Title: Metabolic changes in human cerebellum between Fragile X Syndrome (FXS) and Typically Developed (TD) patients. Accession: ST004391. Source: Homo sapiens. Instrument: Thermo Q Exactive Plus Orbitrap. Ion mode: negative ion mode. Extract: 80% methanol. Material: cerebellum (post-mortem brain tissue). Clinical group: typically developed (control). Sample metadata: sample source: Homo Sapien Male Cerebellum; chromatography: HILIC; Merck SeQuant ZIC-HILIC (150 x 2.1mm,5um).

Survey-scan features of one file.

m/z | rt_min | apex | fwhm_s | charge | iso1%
100.984 | 8.52 | 1.5e5 | 109 | - | -
237.871 | 8.52 | 1.3e5 | 16 | - | -
210.038 | 8.52 | 1.1e5 | 9 | - | -
239.871 | 8.52 | 8.4e4 | 17 | - | -
236.870 | 8.52 | 7.4e4 | 17 | - | -
296.942 | 8.52 | 6.6e4 | 16 | - | -
226.012 | 8.52 | 3.3e4 | 9 | - | -
134.912 | 8.52 | 3.2e4 | 15 | - | -
168.102 | 8.52 | 2.6e4 | 13 | - | -
170.045 | 8.55 | 2.0e5 | 13 | - | -
146.965 | 8.55 | 1.3e5 | 10 | - | -
122.035 | 8.55 | 1.2e5 | 9 | - | -
82.028 | 8.55 | 9.6e4 | 13 | - | -
242.873 | 8.55 | 7.3e4 | 19 | - | -
135.894 | 8.55 | 5.1e4 | 22 | - | -
91.930 | 8.55 | 4.5e4 | 43 | - | -
260.971 | 8.55 | 4.5e4 | 13 | - | -
182.988 | 8.55 | 3.4e4 | 9 | - | -
144.974 | 8.55 | 3.2e4 | 19 | - | -
183.138 | 8.55 | 2.8e4 | 23 | - | -
238.870 | 8.57 | 1.4e5 | 17 | - | -
92.024 | 8.57 | 8.4e4 | 10 | - | -
150.066 | 8.57 | 7.7e4 | 10 | - | -
192.911 | 8.57 | 5.7e4 | 15 | - | -
272.884 | 8.57 | 4.9e4 | 20 | - | -
100.039 | 8.57 | 4.6e4 | 69 | - | -
189.053 | 8.57 | 4.6e4 | 13 | - | -
273.034 | 8.57 | 3.9e4 | 9 | - | -
263.019 | 8.57 | 2.8e4 | 7 | - | -
446.152 | 8.57 | 2.7e4 | 6 | - | -
94.029 | 8.57 | 2.7e4 | 9 | - | -
231.060 | 8.58 | 6.3e4 | 4 | - | -
132.056 | 8.60 | 2.5e5 | 9 | - | -
195.905 | 8.60 | 1.8e5 | 16 | - | -
163.062 | 8.60 | 1.2e5 | 10 | - | -
157.051 | 8.60 | 1.2e5 | 9 | - | -
91.029 | 8.60 | 1.0e5 | 13 | - | -
130.040 | 8.60 | 9.5e4 | 6 | - | -
120.056 | 8.60 | 8.5e4 | 10 | - | -
118.040 | 8.60 | 8.2e4 | 7 | - | -
121.051 | 8.60 | 7.8e4 | 10 | - | -
186.078 | 8.60 | 7.6e4 | 7 | - | -
133.051 | 8.60 | 7.4e4 | 7 | - | -
189.077 | 8.60 | 6.3e4 | 6 | - | -
162.066 | 8.60 | 6.2e4 | 7 | - | -
105.045 | 8.60 | 6.0e4 | 9 | - | -
187.062 | 8.60 | 4.9e4 | 6 | - | -
198.078 | 8.60 | 4.9e4 | 7 | - | -
219.992 | 8.60 | 3.8e4 | 12 | - | -
95.984 | 8.60 | 3.7e4 | 25 | - | -
184.062 | 8.60 | 3.7e4 | 7 | - | -
146.071 | 8.60 | 3.3e4 | 6 | - | -
228.089 | 8.60 | 3.2e4 | 4 | - | -
225.089 | 8.60 | 3.2e4 | 6 | - | -
216.089 | 8.60 | 2.9e4 | 7 | - | -
285.988 | 8.60 | 7.7e4 | 10 | - | -
302.073 | 8.60 | 4.5e4 | 7 | - | -
264.998 | 8.60 | 3.4e4 | 8 | - | -
225.099 | 8.60 | 3.2e4 | 9 | - | -
200.056 | 8.62 | 2.2e5 | 10 | - | -
254.078 | 8.62 | 1.6e5 | 10 | 1 | 14
161.913 | 8.62 | 9.4e4 | 20 | - | -
166.028 | 8.62 | 6.6e4 | 10 | - | -
261.073 | 8.62 | 6.6e4 | 7 | - | -
231.023 | 8.62 | 6.2e4 | 7 | - | -
208.020 | 8.62 | 4.8e4 | 9 | - | -
273.071 | 8.62 | 3.8e4 | 6 | - | -
361.997 | 8.62 | 3.6e4 | 13 | - | -
223.994 | 8.62 | 3.1e4 | 7 | - | -
357.092 | 8.62 | 2.8e4 | 6 | - | -
328.059 | 8.62 | 8.3e4 | 10 | - | -
354.004 | 8.62 | 6.8e4 | 5 | 1 | 14
236.068 | 8.62 | 6.4e4 | 10 | 1 | 10
115.920 | 8.64 | 2.5e5 | 10 | 1 | 13
136.891 | 8.64 | 1.6e5 | 22 | - | -
184.001 | 8.64 | 1.2e5 | 17 | - | -
159.970 | 8.64 | 1.2e5 | 7 | - | -
216.853 | 8.64 | 1.1e5 | 9 | - | -
141.959 | 8.64 | 7.8e4 | 9 | - | -
285.964 | 8.64 | 5.2e4 | 7 | - | -
196.903 | 8.64 | 4.6e4 | 16 | - | -
137.035 | 8.64 | 4.1e4 | 7 | - | -
236.031 | 8.64 | 3.3e4 | 15 | - | -
344.033 | 8.64 | 3.1e4 | 9 | - | -
111.055 | 8.64 | 3.0e4 | 7 | - | -
217.854 | 8.64 | 2.7e4 | 7 | - | -
406.002 | 8.65 | 1.8e5 | 7 | 1 | 22
307.008 | 8.65 | 1.0e5 | 10 | 1 | 6
234.987 | 8.65 | 3.9e4 | 10 | - | -
325.991 | 8.65 | 3.5e4 | 10 | - | -
338.074 | 8.65 | 2.8e4 | 7 | - | -
165.959 | 8.67 | 2.2e5 | 9 | - | -
146.038 | 8.67 | 1.9e5 | 13 | - | -
99.925 | 8.67 | 1.8e5 | 23 | - | -
202.980 | 8.67 | 1.6e5 | 9 | - | -
337.063 | 8.67 | 1.1e5 | 9 | - | -
78.958 | 8.67 | 1.1e5 | 6 | - | -
101.933 | 8.67 | 8.4e4 | 9 | - | -
203.960 | 8.67 | 8.3e4 | 9 | - | -
353.037 | 8.67 | 8.1e4 | 7 | - | -
199.986 | 8.67 | 7.9e4 | 10 | - | -
179.960 | 8.67 | 3.3e4 | 7 | - | -
132.922 | 8.67 | 3.0e4 | 13 | - | -
369.914 | 8.67 | 2.9e4 | 7 | - | -
137.023 | 8.67 | 2.8e4 | 23 | - | -
556.011 | 8.67 | 2.8e4 | 7 | - | -
339.003 | 8.67 | 2.7e4 | 13 | - | -
371.001 | 8.67 | 1.2e5 | 9 | - | -
247.970 | 8.67 | 9.9e4 | 11 | - | -
488.163 | 8.67 | 7.1e4 | 9 | 1 | 19
372.996 | 8.67 | 4.7e4 | 10 | - | -
540.037 | 8.67 | 3.3e4 | 9 | 1 | 25
405.066 | 8.67 | 2.9e4 | 9 | - | -
331.055 | 8.69 | 2.1e5 | 11 | 1 | 11
181.976 | 8.69 | 1.6e5 | 11 | - | -
170.996 | 8.69 | 9.3e4 | 12 | - | -
146.064 | 8.69 | 8.9e4 | 9 | - | -
146.035 | 8.69 | 7.9e4 | 7 | - | -
521.133 | 8.69 | 6.6e4 | 7 | 1 | 9
386.131 | 8.69 | 6.4e4 | 5 | - | -
293.100 | 8.69 | 5.8e4 | 7 | - | -
139.980 | 8.69 | 5.6e4 | 9 | - | -
177.965 | 8.69 | 5.5e4 | 12 | - | -
171.006 | 8.69 | 5.2e4 | 10 | - | -
509.050 | 8.69 | 4.9e4 | 6 | - | -
169.086 | 8.69 | 4.7e4 | 32 | - | -
177.040 | 8.69 | 4.1e4 | 7 | - | -
228.960 | 8.69 | 3.7e4 | 10 | - | -
350.016 | 8.69 | 3.7e4 | 13 | - | -
335.075 | 8.69 | 3.2e4 | 9 | - | -
155.070 | 8.69 | 3.1e4 | 29 | - | -
543.116 | 8.69 | 3.0e4 | 9 | - | -
599.195 | 8.69 | 2.7e4 | 6 | - | -
280.021 | 8.69 | 2.7e4 | 7 | - | -
482.026 | 8.69 | 2.6e4 | 6 | - | -
556.165 | 8.70 | 6.9e4 | 9 | 1 | 19
399.058 | 8.70 | 5.5e4 | 9 | - | -
586.058 | 8.70 | 3.3e4 | 9 | 1 | 28
110.984 | 8.72 | 2.0e5 | 13 | - | -
210.910 | 8.72 | 1.8e5 | 10 | - | -
351.014 | 8.72 | 1.8e5 | 10 | 1 | 17
417.022 | 8.72 | 1.1e5 | 8 | - | -
215.960 | 8.72 | 9.5e4 | 10 | - | -
276.998 | 8.72 | 8.9e4 | 7 | - | -
144.110 | 8.72 | 6.0e4 | 12 | - | -
311.980 | 8.72 | 5.8e4 | 10 | - | -
137.060 | 8.72 | 5.0e4 | 68 | - | -
147.954 | 8.72 | 3.7e4 | 10 | - | -
564.075 | 8.72 | 2.8e4 | 10 | 1 | 24
451.087 | 8.72 | 4.4e4 | 10 | - | -
219.976 | 8.74 | 2.5e5 | 13 | - | -
174.030 | 8.74 | 2.3e5 | 7 | - | -
383.084 | 8.74 | 1.8e5 | 9 | 1 | 14
429.105 | 8.74 | 7.6e4 | 8 | 1 | 12
361.102 | 8.74 | 6.8e4 | 7 | - | -
357.134 | 8.74 | 6.4e4 | 11 | - | -
149.060 | 8.74 | 4.8e4 | 45 | - | -
419.017 | 8.74 | 4.5e4 | 9 | - | -
315.069 | 8.74 | 3.7e4 | 11 | - | -
425.137 | 8.74 | 3.2e4 | 10 | - | -
357.035 | 8.74 | 3.0e4 | 12 | - | -
278.993 | 8.74 | 2.8e4 | 10 | - | -
78.958 | 8.76 | 1.7e5 | 6 | - | -
221.971 | 8.76 | 1.4e5 | 7 | - | -
101.023 | 8.76 | 1.4e5 | 234 | - | -
97.028 | 8.76 | 6.4e4 | 13 | - | -
220.974 | 8.76 | 6.0e4 | 7 | - | -
136.051 | 8.76 | 4.1e4 | 7 | - | -
411.009 | 8.76 | 3.2e4 | 9 | - | -
84.008 | 8.79 | 2.3e5 | 38 | - | -
147.042 | 8.79 | 1.9e5 | 13 | - | -
359.050 | 8.79 | 8.9e4 | 10 | 1 | 14
524.067 | 8.79 | 7.2e4 | 6 | 1 | 12
91.029 | 8.79 | 5.7e4 | 6 | - | -
211.996 | 8.79 | 5.4e4 | 10 | - | -
386.975 | 8.79 | 4.7e4 | 12 | - | -
379.009 | 8.79 | 4.0e4 | 8 | - | -
80.010 | 8.79 | 3.6e4 | 9 | - | -
427.053 | 8.79 | 3.5e4 | 10 | - | -
365.058 | 8.79 | 3.4e4 | 12 | - | -
349.089 | 8.81 | 1.6e5 | 10 | - | -
411.079 | 8.81 | 1.4e5 | 8 | 1 | 21
275.971 | 8.81 | 1.1e5 | 17 | - | -
329.112 | 8.81 | 9.6e4 | 7 | - | -
389.097 | 8.81 | 6.2e4 | 7 | - | -
116.079 | 8.81 | 6.1e4 | 112 | - | -
159.102 | 8.81 | 5.9e4 | 42 | - | -
377.014 | 8.81 | 5.0e4 | 9 | - | -
397.115 | 8.81 | 4.5e4 | 7 | - | -
500.233 | 8.81 | 4.0e4 | 18 | - | -
228.064 | 8.81 | 3.9e4 | 13 | - | -
385.129 | 8.81 | 3.5e4 | 11 | - | -
220.178 | 8.81 | 3.4e4 | 14 | - | -
377.062 | 8.81 | 2.9e4 | 7 | - | -
275.964 | 8.84 | 1.3e5 | 19 | - | -
387.045 | 8.84 | 1.0e5 | 7 | 1 | 25
195.050 | 8.84 | 5.5e4 | 17 | - | -
245.062 | 8.84 | 3.4e4 | 9 | - | -
486.217 | 8.84 | 3.3e4 | 19 | - | -
514.248 | 8.84 | 3.2e4 | 13 | 1 | 16
572.163 | 8.84 | 2.7e4 | 6 | - | -
356.985 | 8.84 | 4.0e4 | 10 | - | -
317.039 | 8.84 | 3.2e4 | 10 | - | -
510.052 | 8.86 | 6.2e4 | 6 | - | -
148.060 | 8.86 | 6.1e4 | 7 | - | -
532.155 | 8.86 | 4.5e4 | 7 | 1 | 14
323.092 | 8.86 | 3.6e4 | 7 | - | -
364.993 | 8.86 | 3.4e4 | 11 | - | -
350.093 | 8.86 | 3.0e4 | 4 | - | -
357.107 | 8.86 | 2.6e4 | 10 | - | -
336.001 | 8.86 | 2.6e4 | 10 | - | -
174.027 | 8.88 | 1.8e5 | 4 | - | -
301.066 | 8.88 | 1.3e5 | 6 | 1 | 7
196.022 | 8.88 | 1.2e5 | 14 | - | -
362.998 | 8.88 | 9.5e4 | 10 | - | -
99.924 | 8.88 | 9.4e4 | 7 | - | -
132.022 | 8.88 | 7.0e4 | 9 | - | -
363.046 | 8.88 | 5.0e4 | 7 | - | -
273.982 | 8.88 | 4.4e4 | 16 | - | -
235.951 | 8.88 | 2.8e4 | 13 | - | -
301.053 | 8.88 | 2.8e4 | 10 | - | -
233.191 | 8.88 | 2.7e4 | 4 | - | -
345.034 | 8.89 | 6.4e4 | 10 | - | -
174.117 | 8.91 | 1.0e5 | 6 | - | -
267.072 | 8.91 | 8.5e4 | 16 | - | -
558.065 | 8.91 | 4.5e4 | 10 | - | -
273.951 | 8.91 | 3.6e4 | 17 | - | -
164.115 | 8.91 | 3.5e4 | 96 | - | -
343.091 | 8.91 | 3.4e4 | 9 | - | -
274.013 | 8.91 | 2.8e4 | 6 | - | -
283.105 | 8.91 | 2.8e4 | 10 | - | -
329.061 | 8.91 | 2.1e5 | 10 | 1 | 13
154.011 | 8.93 | 2.0e5 | 7 | - | -
300.049 | 8.93 | 1.5e5 | 21 | - | -
174.065 | 8.93 | 8.8e4 | 7 | - | -
209.953 | 8.93 | 8.7e4 | 16 | - | -
496.036 | 8.93 | 8.2e4 | 7 | 1 | 20
160.060 | 8.93 | 6.5e4 | 12 | - | -
174.011 | 8.93 | 4.0e4 | 7 | - | -
324.981 | 8.93 | 3.9e4 | 9 | - | -
399.974 | 8.93 | 2.9e4 | 7 | - | -
518.018 | 8.93 | 2.7e4 | 8 | 1 | 30
363.996 | 8.93 | 2.6e4 | 6 | - | -
146.024 | 8.96 | 2.3e5 | 17 | - | -
131.035 | 8.96 | 1.9e5 | 6 | - | -
92.024 | 8.96 | 1.7e5 | 6 | - | -
91.029 | 8.96 | 1.7e5 | 6 | - | -
98.023 | 8.96 | 1.6e5 | 292 | - | -
171.067 | 8.96 | 1.5e5 | 6 | - | -
159.066 | 8.96 | 1.4e5 | 9 | - | -
123.055 | 8.96 | 1.2e5 | 15 | - | -
82.029 | 8.96 | 1.0e5 | 7 | - | -
189.077 | 8.96 | 1.0e5 | 6 | - | -
95.024 | 8.96 | 9.7e4 | 6 | - | -
133.026 | 8.96 | 7.9e4 | 12 | - | -
203.064 | 8.96 | 5.3e4 | 17 | - | -
126.030 | 8.96 | 4.7e4 | 20 | - | -
225.089 | 8.96 | 4.6e4 | 4 | - | -
127.050 | 8.96 | 4.4e4 | 15 | - | -
237.090 | 8.96 | 3.9e4 | 4 | - | -
228.976 | 8.96 | 3.9e4 | 10 | - | -
228.089 | 8.96 | 3.5e4 | 6 | - | -
255.100 | 8.96 | 3.0e4 | 4 | - | -
368.037 | 8.96 | 2.8e4 | 10 | - | -
101.034 | 8.96 | 2.8e4 | 17 | - | -
238.109 | 8.96 | 2.7e4 | 6 | - | -
303.024 | 8.96 | 8.3e4 | 9 | 1 | 8
272.054 | 8.98 | 1.7e5 | 9 | - | -
346.055 | 8.98 | 1.5e5 | 8 | 1 | 9
229.961 | 8.98 | 8.0e4 | 9 | - | -
154.061 | 8.98 | 6.7e4 | 29 | - | -
321.985 | 8.98 | 6.5e4 | 9 | - | -
116.920 | 8.98 | 3.9e4 | 12 | - | -
454.026 | 8.98 | 3.7e4 | 8 | - | -
428.073 | 8.98 | 3.7e4 | 12 | 1 | 17
145.954 | 8.98 | 3.6e4 | 7 | - | -
122.024 | 8.98 | 3.5e4 | 50 | - | -
123.948 | 8.98 | 3.4e4 | 9 | - | -
304.044 | 8.98 | 1.6e5 | 8 | 1 | 7
342.970 | 8.98 | 9.0e4 | 10 | - | -
125.964 | 9.00 | 1.9e5 | 12 | - | -
134.033 | 9.00 | 1.3e5 | 14 | - | -
233.955 | 9.00 | 9.4e4 | 13 | - | -
169.985 | 9.00 | 9.3e4 | 13 | - | -
144.975 | 9.00 | 8.8e4 | 12 | - | -
394.135 | 9.00 | 7.3e4 | 8 | 1 | 19
334.126 | 9.00 | 5.9e4 | 10 | 1 | 11
101.932 | 9.00 | 4.8e4 | 10 | - | -
169.954 | 9.00 | 4.6e4 | 9 | - | -
493.002 | 9.00 | 4.3e4 | 7 | 1 | 12
372.153 | 9.00 | 3.9e4 | 7 | - | -
344.965 | 9.00 | 3.2e4 | 10 | - | -
132.078 | 9.00 | 3.1e4 | 9 | - | -
248.984 | 9.00 | 2.8e4 | 7 | - | -
343.118 | 9.01 | 2.9e4 | 11 | - | -
232.955 | 9.03 | 1.4e5 | 9 | - | -
326.026 | 9.03 | 8.5e4 | 7 | 1 | 9
78.958 | 9.03 | 7.9e4 | 6 | - | -
186.040 | 9.03 | 7.4e4 | 10 | - | -
411.129 | 9.03 | 5.4e4 | 7 | 1 | 14
343.020 | 9.03 | 5.1e4 | 9 | - | -
271.948 | 9.03 | 4.9e4 | 8 | - | -
348.909 | 9.03 | 3.7e4 | 8 | 1 | 18
268.938 | 9.03 | 3.7e4 | 7 | - | -
110.035 | 9.03 | 3.7e4 | 10 | - | -
342.000 | 9.03 | 3.4e4 | 7 | - | -
228.944 | 9.03 | 3.3e4 | 8 | - | -
337.046 | 9.03 | 3.2e4 | 12 | 1 | 11
359.964 | 9.03 | 3.1e4 | 10 | - | -
240.112 | 9.03 | 3.1e4 | 12 | - | -
309.032 | 9.03 | 2.9e4 | 8 | - | -
272.930 | 9.03 | 2.7e4 | 6 | - | -
271.932 | 9.03 | 1.2e5 | 9 | 1 | 19
217.083 | 9.05 | 4.5e4 | 10 | - | -
217.008 | 9.05 | 4.1e4 | 7 | - | -
217.854 | 9.05 | 3.3e4 | 10 | - | -
229.012 | 9.05 | 2.9e4 | 13 | - | -
426.023 | 9.06 | 2.2e5 | 10 | 1 | 13
261.097 | 9.06 | 3.6e4 | 13 | - | -
121.028 | 9.08 | 2.4e5 | 7 | - | -
147.029 | 9.08 | 1.9e5 | 10 | - | -
372.964 | 9.08 | 1.5e5 | 9 | 1 | 15
192.988 | 9.08 | 7.8e4 | 9 | - | -
190.017 | 9.08 | 4.9e4 | 16 | - | -
194.004 | 9.08 | 4.4e4 | 10 | - | -
175.024 | 9.08 | 4.0e4 | 20 | - | -
140.071 | 9.08 | 3.6e4 | 19 | - | -
172.142 | 9.08 | 3.0e4 | 44 | - | -
111.008 | 9.08 | 2.7e4 | 9 | - | -
78.958 | 9.10 | 6.9e4 | 20 | - | -
340.796 | 9.10 | 3.0e4 | 26 | - | -
238.870 | 9.13 | 1.4e5 | 35 | - | -
237.871 | 9.13 | 1.2e5 | 37 | - | -
242.873 | 9.13 | 7.6e4 | 34 | - | -
145.050 | 9.13 | 6.7e4 | 9 | - | -
133.013 | 9.13 | 5.3e4 | 15 | - | -
96.976 | 9.13 | 3.9e4 | 50 | - | -
168.049 | 9.13 | 2.8e4 | 38 | - | -
330.040 | 9.15 | 3.9e4 | 9 | - | -
116.923 | 9.15 | 3.5e4 | 12 | - | -
338.796 | 9.15 | 2.7e4 | 24 | - | -
487.101 | 9.15 | 7.1e4 | 10 | - | -
90.932 | 9.17 | 2.4e5 | 13 | - | -
230.114 | 9.17 | 1.3e5 | 10 | 1 | 10
92.928 | 9.17 | 8.2e4 | 12 | - | -
274.105 | 9.17 | 7.7e4 | 10 | 1 | 8
169.086 | 9.17 | 4.4e4 | 50 | - | -
227.992 | 9.17 | 3.9e4 | 33 | - | -
254.016 | 9.17 | 3.6e4 | 16 | - | -
264.946 | 9.17 | 3.4e4 | 12 | - | -
132.899 | 9.17 | 2.7e4 | 28 | - | -
115.039 | 9.20 | 1.5e5 | 15 | - | -
210.028 | 9.20 | 1.4e5 | 12 | - | -
161.913 | 9.20 | 1.2e5 | 38 | - | -
404.105 | 9.20 | 3.7e4 | 30 | - | -
280.104 | 9.20 | 2.9e4 | 11 | - | -
129.018 | 9.22 | 2.0e5 | 13 | 1 | 10
99.008 | 9.22 | 1.2e5 | 10 | - | -
216.944 | 9.22 | 6.8e4 | 10 | - | -
261.038 | 9.22 | 4.8e4 | 10 | - | -
203.067 | 9.22 | 2.9e4 | 6 | - | -
73.028 | 9.25 | 2.2e5 | 10 | - | -
143.915 | 9.25 | 1.6e5 | 54 | - | -
91.029 | 9.25 | 6.6e4 | 10 | - | -
135.894 | 9.25 | 5.9e4 | 38 | - | -
246.955 | 9.25 | 4.4e4 | 10 | - | -
138.909 | 9.25 | 4.3e4 | 23 | - | -
122.966 | 9.25 | 3.7e4 | 28 | - | -
94.992 | 9.25 | 3.6e4 | 54 | - | -
156.920 | 9.25 | 3.2e4 | 25 | - | -
232.010 | 9.25 | 3.2e4 | 10 | - | -
234.839 | 9.25 | 2.9e4 | 29 | - | -
183.138 | 9.25 | 2.8e4 | 32 | - | -
206.046 | 9.25 | 2.7e4 | 25 | - | -
236.870 | 9.25 | 7.1e4 | 36 | - | -
606.075 | 9.27 | 1.8e5 | 12 | 1 | 20
123.044 | 9.27 | 1.1e5 | 23 | - | -
168.990 | 9.27 | 4.1e4 | 10 | - | -
194.876 | 9.27 | 3.1e4 | 19 | - | -
240.888 | 9.27 | 2.8e4 | 15 | - | -
613.141 | 9.28 | 4.7e4 | 12 | 1 | 22
146.024 | 9.30 | 2.1e5 | 15 | - | -
136.891 | 9.30 | 1.6e5 | 41 | - | -
131.035 | 9.30 | 9.8e4 | 7 | - | -
118.040 | 9.30 | 6.8e4 | 28 | - | -
243.099 | 9.30 | 6.3e4 | 13 | - | -
108.933 | 9.30 | 4.7e4 | 44 | - | -
200.895 | 9.30 | 3.4e4 | 26 | - | -
162.959 | 9.30 | 3.1e4 | 20 | - | -
216.869 | 9.30 | 3.0e4 | 23 | - | -
234.872 | 9.32 | 1.2e5 | 35 | - | -
204.913 | 9.32 | 4.7e4 | 23 | - | -
172.025 | 9.32 | 4.2e4 | 10 | - | -
146.965 | 9.35 | 1.9e5 | 25 | - | -
201.906 | 9.35 | 3.8e4 | 23 | - | -
138.940 | 9.35 | 3.0e4 | 23 | - | -
280.021 | 9.35 | 3.0e4 | 10 | - | -
100.003 | 9.35 | 2.8e4 | 22 | - | -
140.011 | 9.37 | 1.8e5 | 4 | - | -
253.050 | 9.37 | 7.6e4 | 11 | - | -
